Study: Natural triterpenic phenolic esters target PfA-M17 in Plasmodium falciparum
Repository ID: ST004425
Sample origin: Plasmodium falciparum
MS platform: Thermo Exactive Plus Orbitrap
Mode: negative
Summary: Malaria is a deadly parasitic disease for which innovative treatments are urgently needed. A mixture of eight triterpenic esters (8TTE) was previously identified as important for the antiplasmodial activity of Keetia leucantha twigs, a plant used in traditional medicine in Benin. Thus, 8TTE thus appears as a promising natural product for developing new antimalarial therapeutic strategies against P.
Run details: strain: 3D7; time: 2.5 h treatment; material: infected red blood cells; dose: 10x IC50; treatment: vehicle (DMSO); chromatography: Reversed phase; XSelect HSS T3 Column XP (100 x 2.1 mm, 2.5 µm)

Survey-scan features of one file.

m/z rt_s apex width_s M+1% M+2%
141.016 425 1.3e6 2 - -
220.942 425 9.0e5 14 - -
98.973 425 1.6e6 8 - -
216.928 427 1.8e6 20 - -
196.894 427 1.6e6 10 - -
139.980 427 5.6e5 3 - -
178.972 428 2.0e6 13 - -
119.035 428 1.2e6 16 - -
122.966 429 7.5e5 6 - -
96.943 429 7.6e5 10 - -
141.016 430 1.5e6 9 - -
132.946 431 4.9e6 5 - -
292.915 433 6.8e5 10 - -
122.966 433 6.0e5 5 - -
200.097 434 6.7e5 4 - -
194.942 435 1.9e6 6 - -
96.996 435 5.4e5 4 - -
134.943 435 3.5e6 3 - -
141.016 436 1.4e6 6 - -
196.894 436 1.1e6 9 - -
200.097 436 1.2e6 2 - -
98.973 437 1.6e6 7 - -
156.990 437 1.4e6 7 - -
176.939 437 5.7e5 10 - -
196.950 438 2.3e6 12 - -
134.943 440 5.0e6 4 - -
292.930 440 8.2e5 8 - -
292.916 440 8.5e5 4 - -
98.973 442 1.7e6 9 - -
292.931 443 6.3e5 10 - -
96.976 443 9.0e5 2 - -
349.053 443 6.1e5 7 12 -
274.104 444 1.1e6 9 - -
484.986 444 8.9e5 10 10 -
96.962 444 7.9e5 2 - -
96.996 444 6.5e5 2 - -
387.009 445 2.8e6 10 8 -
87.045 446 4.7e6 3 - -
141.016 446 1.1e6 12 - -
510.858 446 6.3e5 36 - -
153.868 447 6.3e5 10 - -
134.894 448 1.8e6 3 - -
270.139 448 1.1e6 4 14 63
424.965 449 7.2e5 8 7 -
304.114 450 5.0e6 8 12 1
402.091 450 1.4e6 8 13 -
412.881 450 1.2e6 39 - -
87.045 451 4.8e6 3 - -
134.894 451 2.6e6 9 - -
326.988 451 2.5e6 9 6 -
314.905 451 1.7e6 35 - -
160.842 451 8.5e5 17 - -
136.891 451 8.0e5 10 - -
162.839 451 8.1e5 17 - -
87.045 452 4.6e6 10 - -
252.904 454 6.9e5 13 - -
199.804 455 5.0e6 8 - -
216.928 455 1.7e6 14 - -
92.928 455 7.2e5 5 - -
218.089 455 6.6e5 15 10 17
154.928 456 2.8e6 14 - -
216.092 456 9.2e5 18 - -
418.229 456 6.2e5 12 19 -
204.091 456 2.5e6 16 - -
144.035 456 1.0e6 9 - -
92.928 456 9.2e5 4 - -
156.925 456 8.9e5 15 - -
253.100 456 7.1e5 12 10 100
420.226 456 7.0e5 12 17 51
272.088 457 2.7e6 6 11 -
319.043 457 2.4e6 8 7 2
193.815 458 7.6e5 15 - -
201.801 459 1.5e6 15 3 8
264.173 459 1.5e6 5 14 30
300.149 459 5.7e5 5 13 59
366.959 460 9.1e5 8 - -
94.925 460 6.0e5 22 - -
171.009 461 9.9e5 8 - -
171.002 461 9.2e5 2 3 3
144.035 461 9.2e5 4 6 69
272.155 461 8.7e5 17 12 68
265.168 462 8.6e5 6 - -
208.979 462 7.9e5 3 - -
172.009 462 2.4e6 8 1 1
290.964 462 5.9e5 7 - -
228.964 463 1.4e6 6 3 30
92.928 463 9.3e5 5 - -
343.019 463 2.5e6 6 6 2
206.982 463 2.4e6 8 - -
265.168 464 2.3e6 5 - -
218.107 464 9.5e5 5 10 -
215.116 464 7.4e5 5 - -
250.157 465 8.4e5 5 13 35
267.165 465 7.2e5 5 15 -
229.082 465 5.6e5 19 - -
286.134 465 5.4e5 5 11 68
289.032 466 1.0e6 4 - -
270.139 466 8.7e5 5 13 66
177.040 466 7.2e5 16 - -
87.045 466 4.7e6 5 - -
146.045 466 8.2e5 2 - -
119.035 466 7.3e5 5 - -
174.956 467 6.8e5 5 - -
125.001 468 1.4e6 2 - -
281.978 468 6.0e5 5 4 -
126.998 468 7.3e5 2 - -
322.044 469 1.1e6 5 11 -
90.027 469 3.2e6 2 1 -
177.040 470 1.1e6 5 8 -
174.956 470 5.9e5 8 - -
125.001 470 4.5e6 5 3 35
90.027 470 3.9e6 4 1 1
259.021 470 3.7e6 5 7 2
96.969 472 3.5e6 3 - -
199.804 472 6.3e5 4 - -
177.040 472 8.1e5 5 - -
92.928 473 6.3e5 5 - -
202.094 473 4.1e6 17 - -
87.045 473 3.3e6 5 - -
119.035 474 6.8e5 6 - -
87.045 475 3.4e6 2 - -
119.035 475 6.3e5 3 - -
203.067 476 6.3e5 5 10 -
233.077 477 8.4e5 5 10 -
168.990 481 3.4e6 6 3 2
89.024 481 2.6e6 5 - -
87.045 482 3.3e6 5 - -
195.810 482 8.4e5 4 - -
146.961 482 6.8e5 2 - -
119.035 483 5.9e5 4 - -
110.985 484 3.8e6 4 - -
259.160 484 4.0e6 30 6 -
110.985 486 3.7e6 5 1 1
157.025 486 1.3e6 2 - -
146.961 487 1.0e6 15 - -
370.009 487 8.7e5 12 12 34
260.153 487 5.0e6 30 14 -
110.985 487 4.2e6 7 1 1
246.977 487 1.2e6 12 5 2
211.001 488 1.3e6 12 6 2
157.025 489 2.5e6 5 5 1
92.928 489 6.8e5 3 - -
87.045 489 3.5e6 3 - -
195.810 489 9.0e5 7 - -
483.183 490 1.0e6 5 16 3
128.035 490 8.4e5 7 - -
92.928 492 8.3e5 7 - -
164.011 493 7.1e5 2 - -
199.804 493 6.8e5 19 - -
87.045 494 4.3e6 5 - -
144.030 494 2.8e6 2 7 9
248.032 494 6.4e5 5 10 -
110.985 495 3.1e6 4 - -
164.011 495 1.8e6 4 6 35
129.038 495 1.5e6 2 2 -
119.035 495 7.1e5 10 - -
87.045 495 5.2e6 3 - -
144.030 495 3.3e6 3 6 8
155.001 496 2.8e6 6 3 5
126.019 496 1.9e6 5 6 2
122.975 497 7.4e5 5 - -
94.925 497 8.6e5 11 - -
287.051 497 5.5e5 5 12 -
197.807 498 3.2e6 11 2 48
195.810 498 2.6e6 10 2 2
134.943 498 6.2e5 34 - -
104.975 498 5.8e5 7 - -
226.144 498 1.4e6 74 - -
194.946 498 7.8e5 17 - -
89.024 500 5.4e6 8 4 -
154.928 500 1.3e6 19 - -
103.040 500 1.2e6 7 - -
94.925 500 9.3e5 3 - -
201.101 500 9.0e5 35 4 67
134.894 503 1.4e6 6 - -
96.969 504 4.5e6 4 - -
267.065 504 1.0e6 13 9 4
249.054 505 1.5e6 8 9 4
89.024 506 4.3e6 5 - -
134.894 508 1.5e6 5 - -
92.928 508 1.4e6 22 - -
203.082 509 3.8e6 6 11 -
239.059 509 1.3e6 6 12 34
89.024 510 3.9e6 4 - -
94.925 510 9.1e5 8 - -
114.895 512 7.6e5 2 - -
103.040 514 1.5e6 14 - -
283.069 514 1.4e6 8 11 32
116.972 514 1.1e6 2 3 -
116.893 515 3.1e6 6 - -
114.895 515 2.3e6 4 - -
246.044 515 7.1e5 7 10 28
118.890 516 8.3e5 7 - -
244.047 516 5.7e5 7 8 -
114.895 516 2.2e6 4 - -
134.894 516 1.5e6 4 - -
217.082 519 2.3e6 9 9 -
100.040 519 5.6e5 35 - -
253.059 520 1.1e6 9 10 31
307.074 521 6.3e5 4 - -
613.158 522 2.4e6 8 21 8
404.052 522 7.6e5 15 - -
89.024 523 2.8e6 5 - -
307.074 523 6.9e5 5 - -
328.058 525 1.4e6 13 - -
119.035 526 9.3e5 60 - -
160.061 529 1.8e6 8 7 -
96.969 530 3.8e6 5 - -
168.990 532 8.9e5 13 - -
218.089 533 1.3e6 36 10 -
216.092 535 2.0e6 50 10 -
195.042 535 1.9e6 51 - -
213.071 535 8.1e5 46 - -
127.001 535 7.0e5 11 - -
197.039 536 6.3e5 51 - -
194.095 538 2.4e6 29 9 33
94.925 540 9.2e5 23 - -
92.928 541 1.4e6 11 - -
116.972 541 2.0e6 22 2 36
284.155 541 6.7e5 50 - -
103.040 542 3.1e6 5 - -
211.074 542 2.4e6 46 - -
92.928 542 1.3e6 4 - -
127.001 544 8.3e5 14 - -
92.928 545 1.2e6 4 - -
154.928 545 1.2e6 21 - -
116.928 545 6.4e5 26 - -
223.019 546 2.2e6 21 - -
217.002 546 1.5e6 28 - -
185.043 546 1.1e6 17 8 -
87.008 546 9.6e5 13 - -
160.998 546 8.6e5 18 - -
97.965 547 1.2e6 2 - -
178.972 547 9.5e5 20 - -
171.027 547 5.5e5 22 - -
130.051 547 1.6e6 3 - -
119.947 547 1.5e6 4 - -
143.991 547 1.1e6 2 - -
89.024 548 1.9e6 2 - -
99.962 548 8.6e5 3 - -
121.944 549 6.0e5 16 - -
124.984 550 4.4e6 2 - -
130.051 550 2.4e6 10 6 -
97.965 550 3.0e6 10 - -
119.947 550 1.5e6 14 - -
99.962 551 1.0e6 11 - -
227.116 551 6.2e5 12 - -
159.965 553 8.1e5 11 - -
308.124 554 8.7e5 10 15 -
143.991 556 2.4e6 6 3 2
155.009 556 6.9e5 2 - -
181.947 558 5.6e5 15 - -
116.972 559 1.2e6 4 - -
188.017 559 8.3e5 14 6 -
171.986 560 6.2e5 7 - -
111.020 561 9.3e5 7 4 -
146.965 561 6.7e5 3 - -
87.008 563 3.3e6 3 - -
89.024 563 2.0e6 8 - -
213.071 563 5.4e5 22 - -
216.092 564 7.9e5 16 10 70
116.972 565 1.8e6 9 - -
211.074 565 1.7e6 21 - -
195.042 565 1.3e6 14 8 -
219.087 565 1.2e6 26 - -
92.928 565 7.6e5 12 - -
194.095 566 2.3e6 23 9 -
89.024 566 2.1e6 6 - -
154.928 566 1.2e6 18 - -
174.956 566 6.5e5 59 - -
118.969 566 6.5e5 14 - -
99.006 567 5.4e5 12 - -
87.008 567 5.3e6 6 - -
156.990 567 1.2e6 20 - -
127.001 568 1.1e6 14 4 -
100.040 568 9.5e5 30 - -
96.969 569 4.7e6 13 - -
223.019 569 3.0e6 15 8 2
185.043 569 2.4e6 23 7 5
178.972 569 1.6e6 22 2 -
160.998 569 1.1e6 19 5 -
169.048 569 9.3e5 23 7 -
196.092 569 7.8e5 22 - -
181.009 569 6.1e5 20 - -
218.139 569 3.6e6 23 - -
217.002 569 2.5e6 15 - -
119.035 569 8.4e5 17 - -
116.928 569 8.2e5 23 - -
171.027 569 6.4e5 21 6 -
155.001 569 6.2e5 22 - -
121.031 569 6.1e5 17 - -
169.011 570 2.2e6 13 - -
116.972 571 1.6e6 7 - -
200.165 571 1.4e6 8 - -
300.135 573 6.0e5 7 17 -
223.019 575 2.6e6 6 - -
267.065 575 1.1e6 8 9 4
201.025 576 1.1e6 36 - -
217.003 576 2.8e6 7 - -
200.165 578 2.2e6 7 - -
214.181 579 4.1e6 10 - -
197.006 579 3.1e6 4 7 -
218.139 579 2.7e6 7 - -
169.011 580 4.8e6 10 5 1
144.967 580 1.2e6 11 4 -
213.017 580 1.1e6 10 6 -
213.038 580 1.1e6 10 8 -
251.014 580 7.0e5 10 8 -
197.006 581 2.9e6 3 8 1
200.165 582 2.1e6 6 - -
206.967 582 7.3e5 10 - -
698.077 585 6.6e5 17 24 -
601.077 588 7.0e5 8 43 -
993.653 589 2.5e6 8 78 -
540.052 589 2.3e6 10 16 4
218.139 591 2.4e6 2 - -
200.165 591 1.2e6 2 - -
200.165 594 2.3e6 3 - -
218.139 596 3.0e6 9 - -
141.092 596 8.3e5 162 - -
158.118 597 1.8e6 15 9 -
194.095 597 8.4e5 25 - -
217.002 599 2.9e6 11 - -
217.002 601 3.1e6 2 - -
276.198 603 3.2e6 8 14 2
185.043 603 1.9e6 9 7 -
156.990 603 6.5e5 63 - -
223.019 603 2.8e6 29 7 2
320.092 603 2.1e6 8 12 5
200.165 604 3.6e6 18 12 -
296.184 604 3.6e6 21 16 -
217.002 604 3.1e6 8 - -
275.202 604 7.4e5 23 - -
274.202 604 7.0e5 27 - -
272.139 604 6.7e5 20 14 34
116.972 604 5.7e5 22 - -
312.158 604 5.5e5 22 15 -
310.169 604 5.4e5 20 13 22
211.074 604 6.8e5 65 9 -
173.002 607 1.3e6 8 6 5
405.031 610 2.1e6 7 12 2
421.005 610 1.4e6 8 11 -
647.063 610 1.4e6 5 19 6
345.010 610 7.0e5 7 10 -
243.027 610 8.9e5 10 7 -
380.986 610 5.9e5 7 11 32
178.972 614 1.5e6 23 - -
116.928 614 8.3e5 50 - -
174.956 614 6.2e5 27 - -
181.009 614 5.6e5 20 - -
185.043 615 2.0e6 17 - -
155.032 615 1.5e6 8 6 -
265.168 615 7.2e5 24 12 32
197.043 615 5.4e5 6 - -
115.040 617 1.3e6 8 6 -
339.039 617 1.6e6 4 9 4
226.144 618 1.5e6 44 - -
294.254 618 1.2e6 5 21 -
289.213 618 1.0e6 22 16 -
229.011 618 8.7e5 4 - -
290.197 618 7.4e5 5 16 -
210.150 618 6.2e5 6 13 -
158.025 618 1.8e6 5 10 -
343.040 618 1.7e6 6 8 -
212.129 618 8.7e5 5 13 -
136.076 618 7.8e5 4 8 -
335.247 618 6.3e5 6 18 29
344.244 618 6.0e5 5 19 25
147.066 618 5.5e5 9 - -
201.025 619 2.6e6 4 - -
321.194 619 1.5e6 9 19 34
345.239 619 8.3e5 8 18 -
259.129 620 1.0e6 5 11 -
245.034 622 5.9e5 20 7 -
202.987 622 5.7e5 20 - -
201.025 623 3.2e6 8 7 16
299.005 623 1.9e6 23 10 -
234.975 624 9.6e5 39 - -
283.028 624 7.8e5 24 5 17
372.140 624 1.1e6 7 16 -
483.184 626 4.1e6 6 20 3
199.022 626 1.1e6 6 6 -
199.001 630 1.4e6 7 5 -
130.944 631 5.6e5 135 - -
248.032 633 1.6e6 5 8 -
218.139 634 2.0e6 22 - -
145.050 635 9.3e5 9 7 -
218.139 636 2.0e6 2 - -
223.019 636 1.8e6 2 - -
185.043 636 1.2e6 24 - -
177.076 637 9.7e5 10 - -
205.028 638 8.4e5 8 6 6
148.007 638 8.0e5 8 4 5
177.076 639 1.2e6 2 - -
201.025 641 1.6e6 7 - -
215.184 642 1.6e6 2 - -
177.076 646 2.5e6 7 - -
217.002 648 5.0e6 6 - -
226.144 648 1.7e6 23 - -
201.025 648 1.3e6 14 - -
